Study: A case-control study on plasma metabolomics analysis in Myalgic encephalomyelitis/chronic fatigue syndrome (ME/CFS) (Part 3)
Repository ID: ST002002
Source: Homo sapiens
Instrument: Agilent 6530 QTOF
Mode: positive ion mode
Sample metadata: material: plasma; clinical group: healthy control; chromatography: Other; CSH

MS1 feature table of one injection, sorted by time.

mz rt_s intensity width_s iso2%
631.623 459 4.1e3 9 -
654.636 459 2.7e3 7 -
670.609 459 3.1e3 10 -
166.100 459 2.4e3 3 -
272.266 459 2.4e3 7 -
710.716 460 5.1e3 5 -
752.565 460 3.6e3 24 -
390.281 460 2.5e3 4 -
630.619 460 8.6e3 6 -
692.664 460 5.1e3 7 -
723.733 461 5.2e3 6 -
230.138 461 4.0e3 5 -
644.593 461 3.3e3 6 -
693.696 461 2.9e3 6 -
250.990 461 2.5e3 4 -
136.063 461 3.0e3 5 -
252.226 461 2.9e3 15 -
666.647 462 7.8e3 6 -
632.622 462 2.8e3 10 -
709.717 462 8.6e3 6 -
834.677 462 5.4e3 7 -
606.616 462 4.3e3 5 -
464.377 462 3.4e3 13 -
641.562 463 2.6e3 6 -
656.585 463 4.7e3 7 -
352.251 463 3.0e3 6 -
698.641 464 3.3e3 5 -
370.349 464 2.5e3 5 -
369.350 464 5.6e3 8 -
230.141 464 4.0e3 6 -
684.636 465 3.2e3 10 -
151.096 465 3.4e3 4 -
275.278 465 3.2e3 11 -
684.623 465 3.0e3 3 -
153.134 466 3.1e3 4 -
254.824 466 2.6e3 12 -
664.459 466 3.3e3 33 -
165.113 466 2.8e3 17 -
748.038 467 3.0e3 32 -
381.289 467 2.5e3 6 -
300.147 467 6.2e3 23 -
199.173 468 4.0e3 20 -
167.153 468 2.8e3 4 -
323.196 468 2.6e3 6 -
252.229 468 2.4e3 7 -
242.226 468 4.7e3 8 -
464.371 468 3.1e3 3 -
538.455 469 3.3e3 6 -
136.063 469 2.6e3 6 -
275.274 469 3.7e3 7 -
538.449 470 3.7e3 7 -
258.099 470 3.5e3 11 -
547.926 471 6.4e3 48 -
662.640 471 3.7e3 6 -
122.063 471 1.1e4 6 -
153.138 471 3.6e3 12 -
206.090 472 3.6e3 10 -
303.307 472 5.4e3 39 -
650.643 472 3.9e3 7 -
436.326 472 2.7e3 4 -
548.926 473 2.4e3 18 -
267.255 474 6.9e3 47 -
302.144 474 3.5e3 37 -
269.243 474 2.7e3 2 -
520.882 474 2.7e3 21 -
624.627 475 7.2e3 6 -
250.986 475 3.2e3 37 -
200.075 476 3.0e3 7 -
236.167 477 6.3e3 69 -
435.320 477 5.5e3 93 -
230.139 477 3.5e3 12 -
166.101 477 2.6e3 5 -
538.459 477 2.4e3 3 -
536.436 477 5.8e3 7 -
668.653 477 5.1e3 6 -
480.393 477 3.8e3 14 -
537.441 477 3.5e3 4 -
934.273 478 3.9e3 5 -
228.107 478 3.4e3 3 -
300.287 479 5.0e3 43 -
153.135 479 4.1e3 5 -
272.262 479 3.1e3 7 -
178.120 479 2.8e3 12 -
199.171 480 3.3e3 6 -
680.666 480 6.1e3 6 -
666.637 481 2.5e3 5 -
198.182 481 2.4e3 10 -
219.204 481 2.3e3 7 -
648.630 481 2.3e3 6 -
723.732 481 6.0e3 6 -
737.746 481 4.3e3 6 -
413.265 481 4.1e3 22 -
1369.379 481 3.1e3 5 82
411.182 481 2.6e3 10 -
283.260 481 2.5e3 6 -
681.670 482 3.6e3 5 -
658.609 482 2.9e3 6 -
196.864 482 2.8e3 48 -
281.264 482 2.7e3 3 -
254.242 482 3.7e3 44 -
352.105 482 2.9e3 3 -
199.169 483 3.0e3 4 -
242.223 484 5.4e3 12 -
228.104 484 3.9e3 23 -
230.139 485 2.9e3 5 -
200.078 485 2.4e3 3 -
663.451 486 4.0e3 24 -
381.285 486 2.6e3 15 -
166.102 486 2.5e3 5 -
671.579 486 2.6e3 4 -
464.378 487 3.6e3 15 -
252.230 487 3.0e3 2 -
551.927 487 3.5e3 27 -
269.244 487 2.8e3 3 -
390.284 487 2.6e3 31 -
256.820 487 2.5e3 12 -
436.326 487 2.4e3 5 -
258.097 488 3.0e3 8 -
542.472 488 2.8e3 6 -
712.670 488 2.3e3 2 -
368.269 489 2.7e3 2 -
134.098 489 2.4e3 15 -
411.179 490 2.5e3 3 -
642.602 490 5.2e3 6 -
200.076 490 2.9e3 10 -
283.262 490 2.9e3 10 -
205.186 490 2.8e3 10 -
782.698 490 2.3e3 7 -
541.472 491 9.1e3 6 -
440.215 491 6.3e3 47 -
242.120 491 4.2e3 9 -
726.694 491 4.1e3 5 -
607.564 491 3.3e3 6 -
219.207 491 2.6e3 23 -
165.113 491 3.7e3 17 -
267.254 492 6.9e3 33 38
228.107 492 4.1e3 6 -
464.374 492 3.8e3 12 -
206.089 492 4.2e3 29 -
768.694 492 2.6e3 5 -
217.107 492 2.4e3 5 -
250.988 493 3.4e3 8 -
790.703 493 3.3e3 8 -
776.686 493 3.9e3 8 -
672.586 493 3.3e3 4 -
711.568 494 2.4e3 5 -
752.564 494 2.9e3 33 -
538.455 494 2.5e3 4 -
671.578 495 5.7e3 9 -
753.688 495 3.7e3 3 -
709.623 495 3.2e3 2 -
664.587 495 2.4e3 9 -
687.566 496 3.4e3 4 -
178.125 496 2.8e3 4 -
269.249 496 2.7e3 5 -
390.285 496 2.4e3 9 -
144.174 496 9.8e3 320 -
766.704 496 6.7e3 7 -
367.329 496 6.7e3 9 -
138.126 496 4.6e3 35 -
195.120 496 3.9e3 4 -
368.338 496 2.6e3 5 -
352.246 497 3.9e3 15 -
199.173 497 3.2e3 5 -
167.152 497 2.9e3 5 -
250.987 497 2.5e3 2 -
205.186 497 3.1e3 3 -
283.263 497 2.7e3 16 -
165.112 498 3.1e3 23 -
350.248 498 2.6e3 3 -
300.145 498 5.0e3 16 -
647.574 498 3.6e3 6 -
687.574 498 2.6e3 3 -
768.704 498 2.4e3 7 -
672.624 499 9.2e3 6 -
150.027 499 2.4e3 34 -
242.120 499 3.6e3 21 -
269.253 500 2.8e3 9 -
547.926 500 6.5e3 75 -
673.628 500 5.3e3 5 -
258.096 500 2.8e3 6 -
592.959 500 2.4e3 8 -
684.621 501 3.1e3 6 -
721.750 501 2.9e3 6 64
200.078 501 2.7e3 7 -
136.064 501 2.4e3 6 -
250.989 501 3.4e3 5 -
411.181 501 2.8e3 7 -
754.700 501 2.4e3 11 -
750.666 502 8.9e3 6 -
300.288 502 5.3e3 23 -
684.612 502 4.5e3 5 -
199.174 502 3.4e3 14 -
550.627 502 3.2e3 23 -
551.932 502 3.1e3 7 -
198.183 502 2.6e3 3 -
566.940 503 3.1e3 4 -
228.105 503 3.8e3 6 -
535.428 503 3.7e3 6 -
252.225 504 3.5e3 21 -
